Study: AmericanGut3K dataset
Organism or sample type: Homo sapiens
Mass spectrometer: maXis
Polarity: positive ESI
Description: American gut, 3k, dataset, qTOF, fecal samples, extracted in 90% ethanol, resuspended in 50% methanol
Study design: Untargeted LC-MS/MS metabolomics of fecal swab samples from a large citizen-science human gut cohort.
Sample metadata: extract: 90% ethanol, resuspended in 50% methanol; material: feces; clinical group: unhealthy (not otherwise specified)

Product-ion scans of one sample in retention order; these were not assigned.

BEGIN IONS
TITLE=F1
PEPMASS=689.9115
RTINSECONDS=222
89.060 34
133.086 45
144.078 11
166.089 6
177.114 16
188.102 8
221.137 18
265.164 7
276.158 9
309.194 8
678.925 23
679.427 15
681.395 21
681.906 19
682.400 8
687.437 31
687.931 47
689.912 100
END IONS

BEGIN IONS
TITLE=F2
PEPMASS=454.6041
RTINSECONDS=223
80.054 23
87.042 15
89.060 100
102.067 19
131.069 10
133.086 48
146.091 15
155.099 20
166.088 12
177.112 52
199.129 24
215.130 29
219.127 9
221.141 16
232.134 11
413.114 10
430.116 9
435.261 13
END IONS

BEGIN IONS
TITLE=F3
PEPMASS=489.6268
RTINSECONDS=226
80.056 14
89.060 100
90.064 16
102.066 16
124.080 16
133.086 86
144.077 29
155.098 14
166.092 21
175.089 13
177.113 86
178.114 14
188.102 21
199.125 16
219.115 14
221.149 15
232.132 19
265.168 12
END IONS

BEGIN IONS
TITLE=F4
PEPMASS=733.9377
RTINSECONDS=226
89.060 55
133.085 27
177.111 24
199.094 10
210.128 9
219.104 13
221.135 17
243.154 10
287.177 11
510.234 11
517.334 9
722.951 15
723.445 9
725.415 9
726.424 10
731.461 56
731.951 20
733.942 100
END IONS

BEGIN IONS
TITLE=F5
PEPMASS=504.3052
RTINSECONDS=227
80.055 11
87.042 21
89.059 85
122.064 11
124.079 20
133.085 100
144.075 25
146.095 16
155.094 16
166.090 36
177.113 81
188.105 49
199.125 12
210.116 29
221.137 40
232.129 26
243.150 12
254.145 11
END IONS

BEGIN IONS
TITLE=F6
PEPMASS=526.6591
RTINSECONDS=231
80.056 13
87.046 20
89.059 97
111.073 14
124.079 26
133.086 100
144.077 35
155.100 24
166.089 34
177.111 71
188.104 21
190.121 13
210.118 22
215.132 15
221.140 24
232.134 18
309.188 14
353.220 14
END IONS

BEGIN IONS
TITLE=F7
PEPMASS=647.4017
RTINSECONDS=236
89.061 8
133.085 20
177.115 9
215.128 100
216.131 11
239.158 6
254.141 11
259.149 12
260.151 6
303.183 12
313.185 5
347.205 12
392.235 5
611.360 7
629.373 17
630.371 6
643.717 5
647.405 40
END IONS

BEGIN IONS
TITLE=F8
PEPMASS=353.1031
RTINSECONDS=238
150.032 8
163.052 6
165.012 4
187.038 8
201.107 4
223.088 4
247.076 4
264.081 5
267.065 5
291.120 5
292.132 4
293.136 11
337.087 7
339.007 4
339.090 5
351.139 9
351.201 8
353.104 100
END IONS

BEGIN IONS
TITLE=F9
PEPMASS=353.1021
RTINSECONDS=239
122.029 3
136.117 4
150.029 9
170.036 3
227.092 3
227.943 4
246.001 4
247.077 4
266.253 3
293.129 17
294.101 4
294.138 3
337.062 5
338.079 13
349.131 3
350.427 3
351.137 12
353.104 100
END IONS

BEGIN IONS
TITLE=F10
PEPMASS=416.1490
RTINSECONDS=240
81.070 4
98.097 16
209.021 10
218.015 3
232.100 5
233.104 3
236.026 5
237.024 3
253.027 4
301.029 83
302.030 10
315.103 3
318.055 5
398.118 100
399.123 22
416.148 53
END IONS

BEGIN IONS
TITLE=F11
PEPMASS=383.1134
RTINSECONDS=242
121.073 4
127.079 4
137.022 5
153.052 12
156.106 6
177.050 5
218.058 4
229.161 4
237.084 5
240.078 4
300.083 4
329.210 4
339.019 5
343.097 5
350.084 7
351.083 5
367.076 8
383.112 100
END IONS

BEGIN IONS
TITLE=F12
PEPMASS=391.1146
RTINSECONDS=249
95.086 6
109.066 6
145.100 6
147.040 7
177.092 7
179.064 7
197.132 10
199.171 6
213.091 6
222.053 6
234.891 6
241.999 6
297.985 7
349.012 8
376.065 6
379.013 10
381.170 7
391.118 100
END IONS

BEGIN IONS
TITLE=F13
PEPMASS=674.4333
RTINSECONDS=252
89.059 17
133.093 13
177.113 13
183.106 10
188.106 14
199.133 100
200.133 12
232.134 11
244.145 12
292.851 12
353.203 14
368.950 10
430.156 14
654.914 11
663.911 13
664.919 13
672.309 12
674.437 65
END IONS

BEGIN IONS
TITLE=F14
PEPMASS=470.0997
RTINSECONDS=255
93.073 10
102.067 10
133.085 20
143.108 100
148.121 10
177.162 10
187.147 15
188.110 10
219.123 12
247.088 11
270.143 11
291.164 10
348.149 10
349.143 11
388.107 10
426.239 12
468.159 12
470.101 63
END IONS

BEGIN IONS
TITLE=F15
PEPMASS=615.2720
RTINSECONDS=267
87.045 15
89.058 14
143.105 8
165.072 9
169.128 8
175.076 8
177.035 13
177.056 20
189.022 7
212.914 7
236.125 9
257.114 8
317.126 8
319.127 100
320.130 18
326.819 8
332.200 8
613.233 9
END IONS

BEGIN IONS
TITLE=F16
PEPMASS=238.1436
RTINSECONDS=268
109.060 6
117.070 9
125.031 7
133.082 9
178.125 76
179.125 20
180.132 8
186.078 10
197.148 11
198.039 11
205.121 7
211.978 6
223.156 12
238.146 100
END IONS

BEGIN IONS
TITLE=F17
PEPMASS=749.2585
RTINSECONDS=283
145.025 11
155.104 9
177.019 8
177.055 100
177.119 7
178.059 27
231.064 9
257.081 11
259.094 12
285.187 7
309.235 7
381.130 21
382.132 9
389.149 7
446.127 7
572.205 8
599.188 8
687.420 9
END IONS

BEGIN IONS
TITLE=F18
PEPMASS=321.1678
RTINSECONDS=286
85.065 6
119.089 8
126.098 5
129.072 4
145.100 6
180.149 6
201.125 7
202.074 3
207.128 4
250.019 5
261.141 19
263.133 4
289.162 7
301.191 4
305.217 6
319.114 4
319.229 7
321.168 100
END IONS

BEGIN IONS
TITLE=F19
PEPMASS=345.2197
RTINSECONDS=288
343.210 100
END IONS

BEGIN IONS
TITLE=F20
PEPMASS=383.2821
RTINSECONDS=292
171.138 100
172.142 12
365.255 12
END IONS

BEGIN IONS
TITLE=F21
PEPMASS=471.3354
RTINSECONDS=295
171.138 100
172.141 10
453.305 16
454.310 5
471.333 4
END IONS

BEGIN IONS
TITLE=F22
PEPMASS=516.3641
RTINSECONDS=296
89.060 4
133.085 4
171.138 100
172.141 11
497.333 21
498.334 5
514.360 25
END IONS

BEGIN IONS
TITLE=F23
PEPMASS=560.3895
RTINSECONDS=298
89.060 5
133.086 6
171.138 100
172.142 11
541.359 20
542.362 4
558.385 43
END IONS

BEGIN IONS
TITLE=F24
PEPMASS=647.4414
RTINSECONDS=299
89.060 7
133.085 8
171.138 100
172.141 12
629.411 12
630.415 3
647.442 17
END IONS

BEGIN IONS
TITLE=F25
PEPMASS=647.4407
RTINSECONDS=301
89.059 8
133.086 6
171.138 100
172.141 10
629.412 14
647.443 19
END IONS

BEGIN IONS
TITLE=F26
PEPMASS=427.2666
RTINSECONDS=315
155.013 9
216.062 10
254.247 8
285.244 100
286.246 15
365.210 9
366.209 6
408.251 16
427.267 12
END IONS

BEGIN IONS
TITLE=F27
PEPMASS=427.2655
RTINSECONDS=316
85.103 6
216.066 3
254.247 15
285.242 100
286.243 19
357.141 3
365.212 5
366.209 4
408.244 13
409.251 6
425.240 4
427.261 13
END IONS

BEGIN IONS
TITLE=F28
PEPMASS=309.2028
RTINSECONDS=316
98.982 19
137.095 8
141.959 10
164.115 6
195.139 7
207.135 5
219.045 6
219.114 8
225.057 7
225.085 8
248.205 6
292.112 6
292.201 6
307.159 6
309.202 100
END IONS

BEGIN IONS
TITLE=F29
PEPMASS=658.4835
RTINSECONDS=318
113.061 11
115.075 11
117.091 100
133.088 16
175.135 45
176.135 20
185.152 13
223.166 10
233.173 38
269.212 12
291.220 15
349.257 12
350.271 22
363.167 12
385.168 11
425.338 11
655.304 11
658.482 18
END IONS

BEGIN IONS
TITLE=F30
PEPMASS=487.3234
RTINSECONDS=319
81.068 12
109.109 14
168.133 10
186.139 11
209.189 19
227.191 10
247.176 14
293.209 10
325.219 10
353.231 11
354.248 11
413.254 17
419.163 12
421.139 11
437.173 11
444.151 15
485.306 21
487.322 100
END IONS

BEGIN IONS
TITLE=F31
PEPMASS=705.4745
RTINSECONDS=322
149.134 5
161.130 7
177.049 5
177.111 5
189.131 5
215.176 4
243.208 4
247.167 13
261.184 4
337.255 5
345.240 4
355.264 10
357.279 100
358.282 30
359.286 8
375.285 7
433.278 6
703.423 6
END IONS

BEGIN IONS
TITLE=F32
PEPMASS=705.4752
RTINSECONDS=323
131.089 7
157.099 8
161.131 7
227.177 8
261.189 8
281.190 9
337.255 15
345.206 22
355.263 58
356.265 17
357.157 16
357.278 100
358.281 32
359.283 8
373.275 45
374.274 21
523.285 9
523.709 8
END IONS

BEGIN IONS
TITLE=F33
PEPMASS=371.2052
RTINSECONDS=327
117.033 6
137.058 7
145.030 17
146.030 10
149.064 5
151.038 14
161.060 12
177.054 66
178.056 9
188.924 5
245.078 9
253.087 11
285.113 23
286.110 7
299.126 7
346.218 7
369.134 14
371.202 100
END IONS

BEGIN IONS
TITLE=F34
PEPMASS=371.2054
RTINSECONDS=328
91.058 8
117.032 14
118.051 14
130.073 8
145.028 51
151.036 15
151.073 10
161.061 23
177.054 100
178.062 11
213.150 9
228.080 8
245.081 14
259.097 11
285.114 22
286.082 10
286.110 10
369.130 20
END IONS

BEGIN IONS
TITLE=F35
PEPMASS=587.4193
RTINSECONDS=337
89.060 3
133.086 5
199.169 100
200.172 13
569.391 17
570.395 5
587.421 11
END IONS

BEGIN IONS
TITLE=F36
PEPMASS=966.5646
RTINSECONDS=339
133.097 4
155.070 7
161.118 4
259.210 3
353.214 3
852.564 3
865.623 10
869.483 4
869.580 100
870.586 59
871.592 16
885.556 5
END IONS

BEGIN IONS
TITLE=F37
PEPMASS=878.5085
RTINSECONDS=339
135.117 4
199.166 3
778.577 5
781.359 4
781.529 100
782.531 46
783.035 3
783.532 11
784.546 4
803.575 5
END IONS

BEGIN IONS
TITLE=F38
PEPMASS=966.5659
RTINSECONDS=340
133.085 5
149.139 3
313.270 3
851.577 4
865.589 5
865.640 6
869.586 100
870.581 47
871.580 14
872.575 4
891.614 6
892.615 3
949.542 4
END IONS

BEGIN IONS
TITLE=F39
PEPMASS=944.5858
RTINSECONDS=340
133.084 51
133.109 13
134.091 18
178.119 14
187.114 11
294.162 10
631.384 11
823.717 12
858.973 10
864.625 88
865.627 55
866.643 25
869.584 100
870.593 25
881.844 12
887.849 12
941.474 11
944.577 12
END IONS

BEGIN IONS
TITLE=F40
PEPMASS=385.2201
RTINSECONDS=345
95.087 2
109.066 2
131.087 3
135.109 2
137.135 2
139.073 2
200.051 2
221.099 1
295.184 1
323.133 1
324.289 3
342.222 2
343.213 2
344.706 2
357.188 2
358.191 2
383.256 2
385.219 100
END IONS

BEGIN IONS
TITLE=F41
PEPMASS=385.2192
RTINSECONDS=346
99.985 3
119.086 3
128.060 3
147.115 3
184.989 5
203.174 5
207.184 3
234.155 5
278.180 4
287.199 4
318.196 3
337.223 3
341.226 3
358.191 5
360.240 3
383.111 5
383.199 3
385.220 100
END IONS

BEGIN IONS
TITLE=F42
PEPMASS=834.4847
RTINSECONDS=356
133.095 3
177.112 4
733.534 5
737.502 100
738.507 45
739.505 12
740.513 4
759.546 5
END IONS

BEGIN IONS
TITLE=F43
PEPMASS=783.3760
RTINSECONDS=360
98.072 11
171.135 27
454.178 12
463.307 19
495.778 12
600.330 19
662.345 11
719.360 13
721.367 39
723.364 25
732.489 12
779.380 49
779.944 12
780.384 31
780.524 16
781.395 92
781.520 14
783.373 100
END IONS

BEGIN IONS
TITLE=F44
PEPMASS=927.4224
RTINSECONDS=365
305.229 7
365.252 6
507.268 6
525.269 7
627.321 8
807.379 6
848.623 6
849.624 8
852.947 5
867.393 17
868.417 7
923.570 8
924.100 5
924.393 5
925.392 6
925.445 26
925.552 26
927.425 100
END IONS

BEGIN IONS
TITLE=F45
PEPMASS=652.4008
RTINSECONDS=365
80.056 18
87.046 23
89.059 83
117.090 20
124.081 20
133.085 85
144.076 21
166.093 25
177.112 61
188.102 21
221.134 25
247.205 24
291.229 21
333.222 18
353.203 19
407.211 25
650.747 38
652.402 100
END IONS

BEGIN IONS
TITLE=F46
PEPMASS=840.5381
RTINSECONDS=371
89.060 1
133.086 1
227.200 3
228.204 2
639.359 2
836.588 2
837.505 6
838.007 6
838.510 3
840.539 100
END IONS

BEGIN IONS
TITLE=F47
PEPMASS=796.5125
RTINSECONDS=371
89.060 2
133.085 2
177.114 2
221.138 1
227.200 2
228.205 2
595.328 2
792.558 2
793.478 10
793.979 9
794.480 5
794.983 2
796.513 100
END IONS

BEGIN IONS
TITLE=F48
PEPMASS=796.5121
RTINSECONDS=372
227.200 2
228.204 1
595.329 3
792.557 2
793.478 4
793.978 3
794.479 2
796.513 100
END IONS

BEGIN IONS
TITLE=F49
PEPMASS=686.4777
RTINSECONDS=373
89.060 7
133.086 8
177.112 5
227.201 100
228.204 16
686.478 5
END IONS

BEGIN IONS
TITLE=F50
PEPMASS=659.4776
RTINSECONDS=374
89.060 6
133.086 6
177.112 3
227.201 100
228.204 15
641.448 11
642.452 4
659.477 17
END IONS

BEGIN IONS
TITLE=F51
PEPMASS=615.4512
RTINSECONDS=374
89.060 5
133.086 6
227.201 100
228.204 15
597.422 11
598.426 3
615.452 11
END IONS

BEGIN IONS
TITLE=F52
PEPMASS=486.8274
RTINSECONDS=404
89.060 6
133.086 8
166.087 3
177.115 4
210.121 4
211.206 6
255.232 100
256.237 19
257.239 5
353.266 3
478.810 4
485.300 3
END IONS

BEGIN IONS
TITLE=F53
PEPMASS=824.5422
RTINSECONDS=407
255.233 3
256.236 2
595.331 3
820.589 2
824.544 100
END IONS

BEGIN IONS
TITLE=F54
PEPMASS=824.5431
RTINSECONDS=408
255.231 3
256.235 2
257.237 1
595.328 2
820.593 2
821.583 1
824.543 100
END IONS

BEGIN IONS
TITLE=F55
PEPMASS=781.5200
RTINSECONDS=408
779.513 100
781.520 11
END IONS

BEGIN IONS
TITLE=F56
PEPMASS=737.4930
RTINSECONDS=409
735.487 100
737.494 10
END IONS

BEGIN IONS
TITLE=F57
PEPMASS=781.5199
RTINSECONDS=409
779.513 100
781.520 11
END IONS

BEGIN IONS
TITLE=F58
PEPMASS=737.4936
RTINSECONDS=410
735.488 100
737.494 10
END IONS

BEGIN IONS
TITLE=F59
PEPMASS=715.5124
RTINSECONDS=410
89.060 6
133.086 7
177.111 4
255.232 100
256.236 17
713.506 16
END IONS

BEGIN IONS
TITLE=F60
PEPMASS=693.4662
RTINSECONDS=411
691.461 100
693.467 10
END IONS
